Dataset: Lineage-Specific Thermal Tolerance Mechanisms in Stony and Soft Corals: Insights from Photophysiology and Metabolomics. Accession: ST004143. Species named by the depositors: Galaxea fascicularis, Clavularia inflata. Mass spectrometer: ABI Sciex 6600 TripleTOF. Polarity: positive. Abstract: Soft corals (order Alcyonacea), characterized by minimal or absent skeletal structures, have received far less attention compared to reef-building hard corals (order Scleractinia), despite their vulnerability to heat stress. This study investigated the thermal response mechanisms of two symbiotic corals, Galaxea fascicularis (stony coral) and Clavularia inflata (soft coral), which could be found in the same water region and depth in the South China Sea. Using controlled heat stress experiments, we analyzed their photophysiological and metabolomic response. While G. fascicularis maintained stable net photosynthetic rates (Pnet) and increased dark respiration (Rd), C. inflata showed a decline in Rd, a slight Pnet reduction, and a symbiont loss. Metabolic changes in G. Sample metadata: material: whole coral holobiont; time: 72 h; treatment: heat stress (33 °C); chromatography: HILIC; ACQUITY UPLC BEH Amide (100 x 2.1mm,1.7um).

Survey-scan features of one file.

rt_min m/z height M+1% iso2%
1.38 811.643 2.4e6 - -
1.38 99.092 1.6e6 - -
1.38 342.336 9.9e5 - -
1.38 200.118 9.5e5 - -
1.38 229.159 8.7e5 - -
1.39 86.956 2.2e6 - -
1.39 708.576 1.8e6 - -
1.39 260.209 1.1e6 - -
1.39 990.577 1.0e6 - -
1.39 127.039 9.6e5 - -
1.39 326.341 8.1e5 - -
1.40 88.625 4.3e6 - -
1.40 85.399 2.9e6 - -
1.40 685.580 1.4e6 - -
1.40 207.138 1.3e6 - -
1.40 556.382 1.3e6 - -
1.40 88.737 1.2e6 - -
1.40 334.295 1.1e6 - -
1.40 707.565 1.0e6 - -
1.42 972.567 8.5e6 61 -
1.42 317.211 8.3e6 19 -
1.42 290.269 6.5e6 18 -
1.42 335.222 6.4e6 25 -
1.42 138.066 2.0e6 - -
1.42 219.174 9.6e5 - -
1.42 824.653 8.8e5 - -
1.43 175.087 8.4e6 - -
1.43 316.321 2.8e6 - -
1.43 300.203 8.7e5 - -
1.43 964.560 8.1e5 - -
1.44 818.603 4.2e6 - -
1.44 684.578 3.7e6 - -
1.44 847.589 3.3e6 51 -
1.44 796.523 1.6e6 - -
1.44 955.554 1.4e6 - -
1.44 807.572 1.3e6 - -
1.44 289.180 1.3e6 - -
1.44 87.068 1.3e6 - -
1.44 179.093 1.1e6 - -
1.44 218.103 1.0e6 - -
1.45 188.092 1.2e7 9 -
1.45 974.582 9.5e6 58 -
1.45 784.612 9.2e6 - -
1.45 88.514 8.8e6 - -
1.45 554.493 7.7e6 52 12
1.45 170.081 3.9e6 - -
1.45 950.581 3.8e6 53 -
1.45 85.399 3.5e6 - -
1.45 86.957 2.4e6 - -
1.45 176.118 2.1e6 - -
1.45 796.718 1.6e6 - -
1.45 682.562 1.4e6 70 -
1.45 207.124 1.4e6 - -
1.45 838.620 9.0e5 - -
1.46 752.564 6.9e6 50 21
1.46 590.514 2.0e6 - -
1.46 376.321 1.8e6 - -
1.46 536.482 1.0e6 - -
1.46 141.102 9.6e5 - -
1.46 168.113 8.4e5 - -
1.46 81.618 7.9e5 - -
1.47 97.076 1.0e7 - -
1.47 774.548 5.1e6 46 18
1.47 780.590 5.1e6 - -
1.47 656.547 3.8e6 34 -
1.47 280.263 3.1e6 - -
1.47 954.558 1.6e6 - -
1.47 257.226 1.6e6 - -
1.47 163.123 1.4e6 - -
1.47 275.237 1.1e6 - -
1.48 720.540 1.2e7 42 21
1.48 85.511 1.8e6 - -
1.48 930.557 1.3e6 - -
1.48 834.579 1.0e6 - -
1.48 380.279 8.9e5 - -
1.48 198.103 8.6e5 - -
1.48 150.066 8.4e5 - -
1.48 86.071 8.3e5 - -
1.49 738.550 3.1e6 47 -
1.49 540.478 2.6e6 44 -
1.49 359.294 2.3e6 30 -
1.49 956.569 1.4e6 - -
1.49 576.499 1.4e6 - -
1.49 928.541 1.2e6 64 -
1.49 570.488 9.9e5 - -
1.49 260.237 9.2e5 - -
1.49 417.297 8.8e5 - -
1.50 558.488 9.5e6 45 13
1.50 949.570 4.4e6 - -
1.50 808.622 3.3e6 - -
1.50 242.284 2.4e6 - -
1.50 118.061 1.8e6 - -
1.50 178.097 1.5e6 - -
1.50 370.259 1.5e6 - -
1.50 378.166 1.4e6 - -
1.50 190.097 1.1e6 - -
1.50 522.466 9.1e5 - -
1.50 582.363 8.1e5 - -
1.51 821.575 5.3e6 - -
1.51 946.551 5.1e6 61 -
1.51 111.092 5.1e6 - -
1.51 824.603 4.4e6 63 -
1.51 828.633 3.2e6 50 -
1.51 760.532 2.8e6 48 -
1.51 771.600 2.7e6 - -
1.51 135.067 2.6e6 - -
1.51 87.092 1.6e6 - -
1.51 85.051 1.6e6 - -
1.51 75.055 1.4e6 - -
1.51 146.071 1.2e6 - -
1.51 706.525 1.1e6 - -
1.51 100.087 9.9e5 - -
1.51 544.472 9.7e5 - -
1.53 110.071 1.2e7 - -
1.53 73.076 3.2e6 - -
1.53 160.087 2.4e6 - -
1.53 375.214 2.1e6 - -
1.53 236.164 1.4e6 - -
1.53 248.164 1.1e6 - -
1.53 905.595 1.1e6 - -
1.54 86.957 2.2e6 - -
1.54 126.091 1.9e6 - -
1.54 85.511 1.7e6 - -
1.54 135.092 1.4e6 - -
1.54 188.118 1.3e6 - -
1.54 818.554 1.1e6 - -
1.54 299.079 1.0e6 - -
1.55 820.572 9.2e6 - -
1.55 85.399 3.7e6 - -
1.55 139.098 2.4e6 - -
1.55 120.056 2.4e6 - -
1.55 806.568 1.9e6 - -
1.55 609.451 1.8e6 - -
1.55 164.118 1.7e6 - -
1.55 199.098 1.6e6 - -
1.55 359.258 1.5e6 - -
1.55 106.065 8.8e5 - -
1.55 254.140 8.2e5 - -
1.56 406.353 5.6e6 25 -
1.56 607.436 1.5e6 - -
1.56 165.139 1.1e6 - -
1.57 178.109 1.6e6 - -
1.58 262.238 4.9e6 - -
1.58 822.585 4.3e6 - -
1.58 94.065 2.6e6 - -
1.58 633.451 2.1e6 42 -
1.58 85.511 1.7e6 - -
1.58 808.581 1.3e6 - -
1.58 952.595 1.3e6 - -
1.58 888.556 1.2e6 - -
1.58 636.470 1.2e6 - -
1.58 86.071 1.0e6 - -
1.58 556.348 9.8e5 - -
1.59 800.681 3.5e6 50 -
1.59 790.572 2.2e6 - -
1.59 189.113 2.0e6 - -
1.59 142.098 1.4e6 - -
1.59 88.076 1.2e6 - -
1.59 159.067 1.2e6 - -
1.59 147.117 9.1e5 - -
1.59 757.468 8.0e5 - -
1.60 163.098 3.8e6 - -
1.60 172.087 1.7e6 - -
1.60 163.148 9.4e5 - -
1.60 193.133 8.7e5 - -
1.60 117.070 8.6e5 - -
1.61 126.077 8.2e6 - -
1.61 125.071 2.9e6 - -
1.61 128.107 2.5e6 - -
1.61 887.551 2.2e6 - -
1.61 635.467 2.2e6 - -
1.61 977.524 1.5e6 - -
1.61 136.112 1.4e6 - -
1.61 777.491 1.3e6 - -
1.61 337.274 1.1e6 - -
1.61 216.124 9.9e5 - -
1.61 177.102 8.7e5 - -
1.61 150.066 8.2e5 - -
1.63 125.082 7.8e6 - -
1.63 948.567 7.3e6 - -
1.63 123.092 5.9e6 - -
1.63 111.067 5.5e6 - -
1.63 801.642 5.1e6 - -
1.63 230.088 4.3e6 - -
1.63 112.087 3.7e6 - -
1.63 89.179 2.6e6 - -
1.63 137.107 2.2e6 - -
1.63 202.109 1.5e6 - -
1.63 175.123 1.2e6 - -
1.63 194.154 1.1e6 - -
1.63 306.264 1.1e6 - -
1.63 112.051 1.1e6 - -
1.63 281.107 7.9e5 - -
1.64 275.200 4.0e6 18 -
1.64 800.701 3.3e6 53 -
1.64 823.591 2.1e6 - -
1.64 850.603 1.2e6 - -
1.64 980.544 1.2e6 - -
1.64 153.113 1.0e6 - -
1.64 759.482 1.0e6 - -
1.64 191.104 9.5e5 - -
1.64 162.066 9.2e5 - -
1.64 611.467 9.1e5 - -
1.64 960.568 8.0e5 - -
1.65 334.246 1.4e6 - -
1.65 277.216 1.3e6 - -
1.65 215.129 9.7e5 - -
1.65 332.230 9.5e5 - -
1.65 388.254 8.9e5 - -
1.65 733.467 8.5e5 - -
1.66 98.071 1.2e7 - -
1.66 493.280 4.5e6 - -
1.66 284.295 3.2e6 21 -
1.66 122.097 3.2e6 - -
1.66 113.071 3.1e6 - -
1.66 138.103 3.0e6 - -
1.66 495.295 1.8e6 - -
1.66 103.050 1.3e6 - -
1.66 164.082 1.3e6 - -
1.66 751.477 1.3e6 - -
1.66 173.107 1.2e6 - -
1.66 149.107 1.2e6 - -
1.66 775.478 1.1e6 - -
1.66 184.087 7.9e5 - -
1.67 101.071 4.9e6 - -
1.67 137.082 2.4e6 - -
1.67 200.093 1.6e6 - -
1.67 163.087 1.5e6 - -
1.67 191.081 1.2e6 - -
1.67 262.180 8.4e5 - -
1.67 242.198 8.3e5 - -
1.68 574.431 8.2e6 37 -
1.68 87.055 3.9e6 - -
1.68 979.538 2.0e6 - -
1.68 798.590 1.7e6 - -
1.68 610.455 1.2e6 - -
1.68 109.028 8.7e5 - -
1.68 567.260 8.0e5 - -
1.69 95.060 7.4e6 - -
1.69 596.414 4.0e6 37 -
1.69 114.066 3.0e6 - -
1.69 582.398 1.7e6 - -
1.70 110.071 1.2e7 - -
1.70 88.954 4.2e6 - -
1.70 149.082 3.5e6 - -
1.70 800.505 3.5e6 61 -
1.70 148.087 3.2e6 - -
1.70 99.067 3.1e6 - -
1.70 161.082 2.8e6 - -
1.70 174.103 2.2e6 - -
1.70 140.093 2.0e6 - -
1.70 550.251 2.0e6 - -
1.70 126.103 1.7e6 - -
1.70 303.268 1.7e6 - -
1.70 213.113 1.6e6 - -
1.70 161.107 1.6e6 - -
1.70 152.082 1.4e6 - -
1.70 953.521 1.4e6 - -
1.70 158.071 1.3e6 - -
1.70 951.507 1.1e6 - -
1.70 191.093 9.2e5 - -
1.70 147.067 8.3e5 - -
1.71 800.565 7.0e6 - -
1.71 560.416 4.6e6 35 -
1.71 331.263 3.8e6 24 -
1.71 108.081 2.5e6 - -
1.71 389.266 1.8e6 - -
1.71 175.050 1.6e6 - -
1.71 130.061 1.3e6 - -
1.71 407.277 1.2e6 - -
1.71 193.108 1.1e6 - -
1.71 285.242 8.5e5 - -
1.72 122.071 7.3e6 - -
1.72 321.279 1.4e6 - -
1.72 206.091 9.9e5 - -
1.72 251.200 9.0e5 - -
1.72 154.109 8.4e5 - -
1.73 166.098 2.2e6 - -
1.73 121.076 1.6e6 - -
1.73 768.554 1.1e6 - -
1.73 389.353 8.9e5 - -
1.75 89.068 1.1e7 - -
1.75 450.379 1.9e6 - -
1.75 584.354 1.8e6 - -
1.75 164.107 1.0e6 - -
1.75 446.348 8.4e5 - -
1.75 87.068 8.4e5 - -
1.75 563.435 8.2e5 - -
1.76 89.179 2.7e6 - -
1.76 799.593 1.4e6 - -
1.76 574.396 1.1e6 - -
1.76 780.552 8.6e5 - -
1.76 554.366 8.5e5 - -
1.76 127.039 8.3e5 - -
1.77 139.123 8.9e5 - -
1.77 165.077 8.6e5 - -
1.78 97.076 1.1e7 9 12
1.78 403.284 9.7e6 29 -
1.78 112.062 2.6e6 - -
1.78 311.237 2.4e6 - -
1.78 230.140 2.4e6 - -
1.78 165.113 2.4e6 - -
1.78 791.575 1.4e6 - -
1.78 584.379 1.0e6 - -
1.78 101.107 9.9e5 - -
1.78 815.625 9.5e5 - -
1.78 956.565 9.2e5 - -
1.78 176.082 9.2e5 - -
1.79 294.279 4.1e6 18 -
1.79 800.528 4.0e6 63 -
1.79 102.091 2.8e6 - -
1.79 151.098 1.8e6 - -
1.79 532.384 1.7e6 - -
1.79 312.290 1.5e6 - -
1.79 110.060 1.4e6 - -
1.79 143.082 1.3e6 - -
1.79 215.104 1.0e6 - -
1.79 111.075 8.5e5 - -
1.79 801.482 7.9e5 - -
1.80 811.601 4.5e6 - -
1.80 582.364 3.3e6 43 -
1.80 86.060 2.4e6 - -
1.80 587.320 2.2e6 - -
1.80 159.092 2.2e6 - -
1.80 125.090 1.3e6 - -
1.80 153.077 8.5e5 - -
1.81 162.103 3.4e6 - -
1.81 85.076 3.2e6 - -
1.81 177.066 1.3e6 - -
1.81 176.058 1.2e6 - -
1.81 552.447 1.1e6 - -
1.81 178.134 1.1e6 - -
1.81 301.216 1.0e6 - -
1.81 905.596 8.9e5 - -
1.82 776.602 5.3e6 50 18
1.82 773.575 4.7e6 - -
1.82 556.348 2.6e6 48 -
1.82 786.589 2.3e6 - -
1.82 385.142 1.8e6 - -
1.82 227.129 9.4e5 - -
1.82 127.061 9.1e5 - -
1.82 432.280 8.8e5 - -
1.83 285.221 3.5e6 - -
1.83 561.304 2.2e6 - -
1.83 267.211 1.5e6 - -
1.83 556.382 1.3e6 - -
1.83 788.604 1.2e6 - -
1.85 377.269 1.1e7 23 -
1.85 260.113 5.1e6 - -
1.85 862.571 1.2e6 - -
1.86 280.263 7.7e6 22 -
1.86 85.040 3.3e6 - -
1.86 363.253 2.9e6 - -
1.86 298.274 2.4e6 - -
1.86 190.109 1.5e6 - -
1.86 760.582 1.5e6 - -
1.86 136.062 1.5e6 - -
1.86 201.164 1.2e6 - -
1.86 355.284 1.2e6 - -
1.86 165.051 9.3e5 - -
1.87 772.572 9.2e6 - -
1.87 774.587 7.2e6 45 -
1.87 263.237 4.8e6 - -
1.87 95.086 3.2e6 - -
1.87 163.148 2.5e6 - -
1.87 337.274 2.2e6 - -
1.87 539.319 2.2e6 - -
1.87 157.101 2.1e6 - -
1.87 744.590 1.5e6 - -
1.87 795.653 1.4e6 - -
1.87 524.416 1.3e6 - -
1.87 772.615 1.2e6 - -
1.87 834.598 1.2e6 - -
1.87 696.542 1.1e6 - -
1.87 174.136 1.1e6 - -
1.87 146.071 1.0e6 - -
1.87 204.124 8.6e5 - -
1.88 810.598 8.9e6 - -
1.88 515.319 6.2e6 27 -
1.88 331.284 4.3e6 25 -
1.88 159.117 4.2e6 - -
1.88 161.132 3.8e6 - -
1.88 187.148 3.4e6 - -
1.88 131.086 3.3e6 - -
1.88 511.290 3.0e6 41 -
1.88 392.243 3.0e6 - -
1.88 183.117 2.8e6 - -
1.88 169.101 2.7e6 - -
1.88 185.133 2.7e6 - -
1.88 88.625 2.6e6 - -
1.88 245.226 2.5e6 - -
1.88 175.112 2.4e6 - -
1.88 81.070 2.3e6 - -
1.88 529.371 1.9e6 - -
1.88 147.117 1.7e6 - -
1.88 750.544 1.7e6 - -
1.88 790.618 1.3e6 - -
1.88 787.595 1.3e6 - -
1.88 479.300 1.3e6 - -
1.88 107.086 1.3e6 - -
